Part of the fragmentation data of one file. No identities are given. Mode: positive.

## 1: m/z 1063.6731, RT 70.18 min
# MZ, I(rel)
86.0962, 8
104.1067, 7
184.0731, 170
520.3392, 106
521.3400, 7
544.3388, 104
545.3414, 8
1063.6721, 999

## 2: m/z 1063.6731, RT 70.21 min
# MZ, I(rel)
86.0958, 6
184.0732, 183
520.3386, 108
521.3423, 7
544.3386, 94
545.3403, 8
1063.6710, 999

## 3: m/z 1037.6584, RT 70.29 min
# MZ, I(rel)
86.0952, 6
104.1061, 37
184.0732, 129
476.3061, 12
494.3243, 171
495.3305, 8
508.3369, 8
526.3212, 6
544.1976, 5
544.3403, 164
545.3434, 14
647.4378, 8
1037.6553, 999

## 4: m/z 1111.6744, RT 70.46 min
# MZ, I(rel)
104.1063, 6
184.0732, 172
544.3388, 100
545.3430, 7
568.3386, 99
569.3402, 9
1111.6711, 999

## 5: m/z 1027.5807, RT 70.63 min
# MZ, I(rel)
361.2727, 266
385.2732, 409
386.2760, 30
502.2920, 573
526.2921, 999
527.2967, 62

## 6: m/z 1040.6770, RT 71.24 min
# MZ, I(rel)
104.1068, 50
105.1105, 7
184.0730, 41
502.3278, 9
503.3279, 5
520.3389, 155
521.3428, 153
534.3564, 5
535.3594, 5
544.3395, 11
623.4385, 15
624.4418, 16
1040.6749, 999

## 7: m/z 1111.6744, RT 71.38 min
# MZ, I(rel)
104.1067, 56
184.0730, 32
526.3285, 7
544.3394, 116
545.3424, 7
568.3394, 124
569.3434, 8
647.4387, 10
671.4374, 9
1111.6732, 999

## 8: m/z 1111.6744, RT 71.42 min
# MZ, I(rel)
104.1068, 52
184.0729, 31
544.3397, 124
545.3425, 9
550.3282, 5
568.3398, 125
569.3439, 8
647.4389, 10
671.4389, 8
1111.6741, 999

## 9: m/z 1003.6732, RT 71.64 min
# MZ, I(rel)
104.1068, 40
184.0730, 133
490.3292, 6
496.3387, 136
497.3413, 10
508.3387, 150
509.3419, 13
599.4363, 16
1003.6718, 999

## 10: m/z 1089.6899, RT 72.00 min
# MZ, I(rel)
86.0964, 6
104.1069, 33
184.0730, 107
502.3280, 6
520.3380, 132
521.3416, 12
570.3541, 105
571.3576, 11
673.4529, 9
1089.6864, 999

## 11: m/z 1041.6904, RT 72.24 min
# MZ, I(rel)
86.0960, 5
104.1065, 25
184.0731, 105
478.3292, 5
496.3397, 119
497.3429, 7
546.3548, 111
547.3568, 6
649.4528, 8
1041.6885, 999

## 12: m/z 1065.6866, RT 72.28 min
# MZ, I(rel)
104.1064, 39
184.0732, 128
496.3380, 11
520.3384, 132
521.3430, 8
546.3546, 114
547.3560, 11
570.3554, 7
649.4478, 6
1065.6866, 999

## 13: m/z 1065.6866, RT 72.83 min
# MZ, I(rel)
86.0966, 6
104.1078, 59
184.0742, 36
258.1125, 8
478.3306, 9
496.3410, 148
497.3323, 19
570.3548, 201
571.3622, 9
599.4379, 10
673.4561, 16
674.4484, 8
861.4250, 8
1065.6837, 999

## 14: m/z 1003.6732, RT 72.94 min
# MZ, I(rel)
86.0948, 8
104.1067, 151
105.1091, 13
184.0742, 42
490.3338, 13
496.3388, 182
497.3406, 15
508.3382, 142
509.3450, 15
522.3497, 9
599.4310, 10
611.4380, 19
991.6711, 9
1003.6707, 999

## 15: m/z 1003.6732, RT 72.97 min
# MZ, I(rel)
104.1071, 95
184.0729, 37
478.3274, 18
490.3252, 6
496.3398, 142
497.3415, 16
508.3382, 175
509.3413, 16
522.3514, 13
599.4372, 16
611.4388, 21
1003.6702, 999

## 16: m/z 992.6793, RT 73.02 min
# MZ, I(rel)
104.1068, 58
105.1105, 7
184.0729, 31
185.0763, 6
478.3279, 9
479.3314, 8
496.3393, 163
497.3426, 157
498.3438, 6
599.4384, 8
600.4415, 14
992.6748, 999

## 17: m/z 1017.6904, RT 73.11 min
# MZ, I(rel)
104.1069, 30
184.0734, 100
478.3284, 7
496.3400, 130
497.3424, 7
522.3555, 117
523.3584, 7
625.4547, 11
1017.6890, 999

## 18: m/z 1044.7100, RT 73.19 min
# MZ, I(rel)
86.0959, 6
104.1066, 10
184.0732, 147
185.0767, 19
522.3549, 103
523.3582, 98
1044.7070, 999

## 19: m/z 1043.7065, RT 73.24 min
# MZ, I(rel)
86.0960, 6
104.1067, 23
105.1097, 10
184.0731, 122
496.3381, 30
497.3424, 33
498.3451, 19
522.3544, 108
523.3574, 8
546.3550, 20
547.3574, 29
548.3609, 23
1043.6987, 999

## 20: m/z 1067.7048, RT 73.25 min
# MZ, I(rel)
104.1066, 28
184.0729, 101
522.3548, 105
523.3578, 6
528.3447, 6
546.3545, 112
547.3568, 8
625.4530, 9
1067.7034, 999

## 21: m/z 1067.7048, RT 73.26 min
# MZ, I(rel)
86.0959, 6
104.1068, 31
184.0731, 99
522.3550, 97
523.3558, 6
546.3548, 122
547.3589, 9
625.4539, 10
1067.7032, 999

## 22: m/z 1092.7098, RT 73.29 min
# MZ, I(rel)
104.1069, 40
184.0731, 24
546.3556, 108
547.3592, 112
649.4538, 7
650.4579, 11
1092.7083, 999

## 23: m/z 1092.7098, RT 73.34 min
# MZ, I(rel)
104.1068, 44
184.0726, 24
528.3430, 6
546.3550, 111
547.3587, 118
649.4513, 8
650.4559, 10
1092.7074, 999

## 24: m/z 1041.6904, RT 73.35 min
# MZ, I(rel)
86.0962, 5
104.1066, 54
184.0727, 36
478.3286, 5
496.3393, 135
497.3433, 8
528.3439, 6
546.3552, 138
547.3575, 11
599.4384, 10
649.4545, 10
1041.6879, 999

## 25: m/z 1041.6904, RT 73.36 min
# MZ, I(rel)
104.1067, 53
184.0729, 37
478.3270, 6
496.3388, 138
497.3407, 8
528.3444, 7
546.3548, 143
547.3588, 11
599.4371, 11
649.4548, 10
1041.6877, 999

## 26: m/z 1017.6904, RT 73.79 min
# MZ, I(rel)
86.0968, 6
104.1066, 51
184.0729, 137
496.3401, 123
497.3391, 16
504.3451, 5
522.3547, 123
523.3578, 9
536.3710, 6
544.3356, 6
625.4528, 8
1017.6853, 999

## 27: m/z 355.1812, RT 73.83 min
# MZ, I(rel)
113.9754, 139
123.9969, 127
127.9906, 165
140.0289, 99
141.9714, 456
142.0064, 105
155.9867, 829
170.0021, 999
184.0180, 437
198.0335, 270
212.0482, 233
226.0653, 216
240.0819, 191
253.0882, 164

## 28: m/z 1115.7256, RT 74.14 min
# MZ, I(rel)
104.1069, 18
124.9980, 28
184.0724, 80
504.3318, 9
522.3503, 94
522.6705, 7
570.3651, 8
594.3746, 203
595.3799, 19
697.4697, 29
1112.7753, 12
1115.7208, 999

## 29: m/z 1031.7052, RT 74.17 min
# MZ, I(rel)
104.1066, 25
184.0737, 153
492.3387, 7
504.3471, 10
510.3554, 140
511.3603, 11
522.3558, 153
556.4246, 5
613.4518, 8
1031.7026, 999

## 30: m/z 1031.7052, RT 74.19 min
# MZ, I(rel)
104.1070, 49
184.0738, 121
492.3494, 8
504.3474, 9
510.3570, 133
522.3553, 170
523.3582, 11
536.3733, 7
613.4574, 15
1031.7025, 999

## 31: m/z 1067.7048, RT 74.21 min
# MZ, I(rel)
86.0982, 6
104.1069, 53
184.0728, 54
504.3391, 9
522.3522, 168
523.3607, 15
528.3473, 6
544.3351, 7
545.3392, 8
546.3520, 147
560.3696, 7
625.4501, 22
649.4572, 18
1067.6986, 999

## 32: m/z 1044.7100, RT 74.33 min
# MZ, I(rel)
104.1071, 44
105.1104, 5
184.0731, 28
504.3448, 6
505.3486, 5
522.3554, 126
523.3591, 128
524.3608, 5
625.4537, 7
626.4577, 12
1044.7076, 999

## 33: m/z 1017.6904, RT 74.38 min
# MZ, I(rel)
104.1072, 79
184.0725, 47
496.3390, 165
497.3420, 9
504.3360, 8
522.3541, 206
523.3605, 13
524.3590, 8
599.4348, 8
625.4534, 10
1017.6865, 999

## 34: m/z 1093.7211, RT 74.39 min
# MZ, I(rel)
104.1068, 30
184.0733, 93
522.3551, 101
523.3593, 6
572.3701, 95
675.4696, 8
1093.7197, 999

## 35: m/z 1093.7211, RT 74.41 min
# MZ, I(rel)
104.1066, 29
184.0734, 89
522.3551, 97
523.3593, 6
572.3706, 102
573.3733, 10
675.4680, 8
1093.7195, 999

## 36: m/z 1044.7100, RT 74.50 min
# MZ, I(rel)
104.1068, 61
184.0728, 34
185.0758, 5
504.3492, 6
505.3467, 5
522.3547, 128
523.3589, 146
524.3605, 7
625.4521, 11
626.4560, 13
1044.7070, 999

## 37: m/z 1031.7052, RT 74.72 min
# MZ, I(rel)
104.1068, 70
184.0727, 37
492.3428, 5
510.3544, 144
511.3571, 9
522.3541, 137
523.3580, 12
613.4554, 11
625.4550, 9
1031.7020, 999

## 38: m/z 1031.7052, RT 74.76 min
# MZ, I(rel)
104.1068, 58
184.0729, 29
492.3435, 6
504.3431, 6
510.3556, 124
511.3564, 8
522.3555, 123
523.3584, 7
613.4545, 9
625.4543, 11
1031.7047, 999

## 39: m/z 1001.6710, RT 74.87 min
# MZ, I(rel)
104.1067, 91
184.0729, 49
480.3452, 248
522.3557, 999
523.3582, 78

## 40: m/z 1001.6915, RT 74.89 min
# MZ, I(rel)
104.1067, 83
184.0728, 26
480.3453, 195
522.3557, 583
523.3578, 42
1001.6942, 999

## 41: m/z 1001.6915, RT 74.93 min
# MZ, I(rel)
104.1069, 64
184.0727, 28
480.3445, 205
481.3486, 12
522.3553, 395
523.3588, 28
583.4433, 13
625.4531, 14
1001.6932, 999

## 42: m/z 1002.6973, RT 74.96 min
# MZ, I(rel)
104.1069, 76
184.0737, 23
480.3442, 105
481.3481, 94
522.3553, 148
523.3583, 196
524.3591, 10
583.4398, 7
625.4541, 7
626.4553, 6
1002.6962, 999

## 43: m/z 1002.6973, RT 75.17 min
# MZ, I(rel)
104.1070, 66
184.0740, 28
240.0993, 5
480.3449, 146
481.3475, 132
482.3555, 5
522.3556, 88
523.3577, 122
524.3597, 8
544.3367, 88
545.3398, 9
584.4522, 9
1002.6949, 999

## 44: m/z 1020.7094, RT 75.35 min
# MZ, I(rel)
104.1069, 48
105.1102, 7
184.0734, 26
492.3444, 7
493.3476, 7
510.3553, 129
511.3589, 134
512.3609, 7
613.4543, 9
614.4572, 12
1020.7075, 999

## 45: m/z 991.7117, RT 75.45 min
# MZ, I(rel)
104.1070, 108
184.0732, 14
482.3606, 286
483.3629, 19
510.3547, 89
585.4593, 12
613.4553, 9
991.7091, 999

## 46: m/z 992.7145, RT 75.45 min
# MZ, I(rel)
86.0968, 5
104.1069, 105
105.1112, 10
184.0745, 13
482.3601, 145
483.3636, 151
504.3425, 6
510.3544, 56
511.3574, 40
585.4575, 6
586.4615, 9
992.7113, 999

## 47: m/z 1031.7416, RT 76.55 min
# MZ, I(rel)
104.1070, 59
184.0734, 58
508.3770, 207
509.3788, 14
524.3712, 71
627.4697, 9
1031.7412, 999

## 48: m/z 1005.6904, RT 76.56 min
# MZ, I(rel)
104.1063, 45
184.0728, 135
482.3581, 36
482.4173, 60
524.3714, 999
525.3712, 84

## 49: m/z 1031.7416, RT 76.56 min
# MZ, I(rel)
104.1070, 60
184.0735, 58
508.3769, 212
509.3790, 14
524.3713, 68
627.4698, 8
1031.7413, 999

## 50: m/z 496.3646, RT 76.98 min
# MZ, I(rel)
86.0962, 48
104.1070, 999
184.0730, 408
478.3281, 42

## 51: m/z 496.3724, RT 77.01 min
# MZ, I(rel)
86.0961, 43
104.1068, 999
184.0732, 320
478.3286, 33
496.3737, 415

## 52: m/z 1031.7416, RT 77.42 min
# MZ, I(rel)
506.3490, 31
508.3764, 214
508.9802, 9
509.1565, 11
509.3712, 27
524.3707, 166
526.5965, 7
972.6559, 19
1031.7391, 999

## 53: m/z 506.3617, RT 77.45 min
# MZ, I(rel)
85.0982, 43
86.0946, 167
124.9968, 22
163.0149, 20
184.0759, 8
447.2884, 44
506.3597, 999

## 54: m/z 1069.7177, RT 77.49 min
# MZ, I(rel)
104.1080, 140
105.1094, 10
487.2786, 31
546.3511, 303
547.3505, 24
1069.7128, 999

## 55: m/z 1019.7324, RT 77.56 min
# MZ, I(rel)
60.0810, 12
104.1072, 144
184.0737, 58
306.3712, 12
478.3227, 12
496.3379, 62
496.3752, 282
506.3567, 12
510.3956, 17
524.3701, 353
525.3738, 37
599.4752, 20
627.4688, 11
1019.7314, 999

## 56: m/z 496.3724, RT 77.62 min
# MZ, I(rel)
58.0650, 42
86.0959, 47
104.1068, 999
184.0736, 249
496.3759, 425

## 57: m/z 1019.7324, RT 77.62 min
# MZ, I(rel)
104.1069, 132
184.0741, 30
496.3743, 274
497.3782, 20
506.3569, 9
524.3701, 300
525.3752, 14
599.4681, 12
627.4688, 24
1019.7350, 999

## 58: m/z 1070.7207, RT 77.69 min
# MZ, I(rel)
104.1071, 129
105.1087, 11
487.2785, 10
488.2778, 33
524.3716, 47
526.3806, 14
546.3497, 154
547.3552, 202
548.3589, 12
562.3218, 30
582.2375, 11
628.4812, 10
811.4932, 15
1070.7161, 999

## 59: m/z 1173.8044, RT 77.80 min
# MZ, I(rel)
104.1066, 18
125.0002, 8
184.0723, 73
506.3633, 6
524.3687, 59
525.3698, 6
546.3569, 6
650.4380, 126
651.4381, 7
753.5374, 8
1173.7998, 999

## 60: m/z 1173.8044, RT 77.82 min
# MZ, I(rel)
86.0956, 6
104.1078, 24
184.0741, 71
524.3704, 58
525.3767, 7
546.3464, 8
547.3574, 7
650.4378, 109
651.4357, 11
753.5391, 9
1173.7986, 999

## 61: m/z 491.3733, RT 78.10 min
# MZ, I(rel)
69.0694, 393
71.0854, 360
81.0697, 528
163.1476, 304
165.0906, 814
166.0941, 400
223.1684, 454
235.1688, 286
341.2454, 433
375.3243, 417
437.3399, 327
455.3513, 471
473.3608, 999
491.3675, 503

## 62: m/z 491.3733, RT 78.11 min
# MZ, I(rel)
81.0697, 407
95.0854, 422
109.1003, 275
165.0905, 551
166.0948, 275
189.1638, 313
223.1692, 337
237.1841, 273
375.3250, 333
377.2681, 274
437.3414, 470
455.3510, 399
473.3615, 999
491.3694, 501

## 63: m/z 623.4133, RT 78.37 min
# MZ, I(rel)
104.1067, 32
184.0731, 999
185.0762, 204
623.4110, 500

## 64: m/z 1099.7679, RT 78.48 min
# MZ, I(rel)
104.1068, 91
184.0736, 53
532.3743, 13
550.3852, 217
551.3904, 34
653.4808, 20
1099.7635, 999

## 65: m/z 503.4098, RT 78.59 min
# MZ, I(rel)
57.0695, 114
67.0545, 101
81.0695, 97
95.0853, 999
109.1004, 178
121.1014, 300
145.1004, 81
362.2769, 185
393.2959, 101
407.3143, 137
449.3763, 77
467.3897, 312
485.3982, 255
503.4053, 861

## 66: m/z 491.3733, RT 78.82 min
# MZ, I(rel)
57.0697, 176
69.0703, 218
71.0861, 210
83.0857, 224
201.1626, 171
357.2803, 179
403.3565, 999
413.3395, 491
427.3569, 347
431.3504, 189
437.3408, 918
455.3515, 489
473.3622, 962
491.3695, 808

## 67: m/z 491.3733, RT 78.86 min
# MZ, I(rel)
69.0700, 264
81.0699, 187
83.0852, 208
95.0851, 189
97.1007, 246
175.1483, 176
201.1637, 180
403.3568, 999
413.3416, 497
427.3562, 321
437.3405, 928
455.3516, 577
473.3620, 894
491.3687, 617

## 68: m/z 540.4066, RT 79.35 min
# MZ, I(rel)
74.0963, 40
86.0965, 35
104.1068, 755
184.0731, 32
258.1100, 999
259.1145, 31
504.4117, 43
508.3755, 651
509.3799, 72

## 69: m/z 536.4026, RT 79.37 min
# MZ, I(rel)
219.1349, 47
339.2495, 611
340.2534, 999
341.2557, 46
483.3805, 33
501.3922, 46
536.3983, 679

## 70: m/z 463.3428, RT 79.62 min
# MZ, I(rel)
109.1005, 48
183.0995, 76
239.1614, 999
240.1657, 39
247.1662, 179
295.2255, 33
445.3653, 31
463.3396, 331

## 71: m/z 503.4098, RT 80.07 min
# MZ, I(rel)
57.0699, 300
67.0542, 457
83.0854, 320
95.0852, 875
121.1009, 370
357.2799, 224
371.2948, 459
389.3045, 360
407.3136, 499
449.3757, 243
457.4046, 242
467.3861, 999
485.3588, 466
485.3964, 932

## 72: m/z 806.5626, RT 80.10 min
# MZ, I(rel)
86.0968, 18
184.0731, 609
806.5524, 999

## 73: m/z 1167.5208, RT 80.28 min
# MZ, I(rel)
583.2548, 999
584.2575, 90
869.3839, 104
1167.5159, 147

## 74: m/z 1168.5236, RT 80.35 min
# MZ, I(rel)
299.1382, 37
583.2545, 924
584.2581, 999
585.2613, 72
869.3845, 42
870.3877, 127
1168.5184, 264

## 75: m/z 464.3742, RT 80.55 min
# MZ, I(rel)
93.0697, 382
95.0852, 211
107.0854, 230
109.1004, 184
135.0803, 335
149.0961, 278
153.0906, 250
163.1476, 776
167.1064, 244
187.1480, 422
205.1582, 757
223.1689, 999
411.3246, 182
464.3785, 506

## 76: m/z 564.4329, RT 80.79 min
# MZ, I(rel)
247.1673, 64
248.1699, 56
339.2508, 557
340.2539, 735
341.2565, 28
564.4313, 999

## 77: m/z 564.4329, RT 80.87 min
# MZ, I(rel)
46.0659, 26
104.1065, 39
184.0729, 46
247.1662, 57
248.1694, 47
339.2502, 554
340.2533, 677
341.2551, 24
564.4308, 999

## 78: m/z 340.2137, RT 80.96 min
# MZ, I(rel)
69.0696, 34
83.0853, 38
123.1163, 41
128.0526, 902
160.0247, 87
162.0403, 206
340.2127, 999

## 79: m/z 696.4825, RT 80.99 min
# MZ, I(rel)
184.0733, 999
664.4550, 978
665.4572, 131

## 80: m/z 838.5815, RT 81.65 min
# MZ, I(rel)
86.0959, 29
184.0729, 667
650.4367, 22
750.4887, 27
820.5492, 26
838.5782, 999

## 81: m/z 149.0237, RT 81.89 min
# MZ, I(rel)
65.0566, 999
93.0533, 553
121.0495, 290

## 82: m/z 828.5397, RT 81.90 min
# MZ, I(rel)
184.0954, 915
792.5248, 35
810.5311, 140
811.5417, 34
828.5419, 999

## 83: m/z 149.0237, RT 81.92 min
# MZ, I(rel)
65.0567, 999
93.0532, 537
121.0493, 325

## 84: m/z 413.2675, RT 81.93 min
# MZ, I(rel)
171.0273, 203
189.0382, 292
301.1629, 999
302.1658, 57

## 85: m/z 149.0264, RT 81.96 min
# MZ, I(rel)
65.0567, 999
93.0532, 542
121.0493, 330

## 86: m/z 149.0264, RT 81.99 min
# MZ, I(rel)
65.0565, 999
93.0531, 609
121.0492, 368

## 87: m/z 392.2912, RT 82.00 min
# MZ, I(rel)
57.0870, 160
58.0904, 34
71.1039, 172
149.0451, 999
150.0484, 475
167.0553, 48

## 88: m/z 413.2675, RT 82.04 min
# MZ, I(rel)
171.0267, 185
189.0373, 272
301.1620, 999
302.1673, 59
395.3860, 31

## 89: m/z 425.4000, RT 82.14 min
# MZ, I(rel)
55.0578, 234
57.0739, 593
69.0740, 453
71.0899, 530
81.0739, 213
83.0896, 796
85.1051, 273
95.0903, 319
97.1052, 999
109.1059, 234
111.1202, 479
121.1062, 127
125.1367, 172
163.1540, 171

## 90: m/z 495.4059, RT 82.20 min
# MZ, I(rel)
57.0728, 394
69.0728, 310
71.0884, 399
81.0726, 323
83.0884, 493
85.0314, 301
97.1043, 541
111.1195, 343
317.2515, 297
417.3754, 408
431.3905, 348
441.3751, 999
459.3866, 644
477.3969, 603

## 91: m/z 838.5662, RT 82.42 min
# MZ, I(rel)
184.0733, 999
185.0762, 33
710.4741, 30
712.4529, 38
802.5373, 625
803.5399, 107
820.5479, 405
821.5522, 74
838.5780, 415

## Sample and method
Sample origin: Homo sapiens
Mass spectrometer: 6545 Q-TOF LC/MS
Dose: 10 uL injection
Data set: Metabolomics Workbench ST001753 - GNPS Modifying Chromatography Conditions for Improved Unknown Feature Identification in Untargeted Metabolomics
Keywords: GNPS
Repository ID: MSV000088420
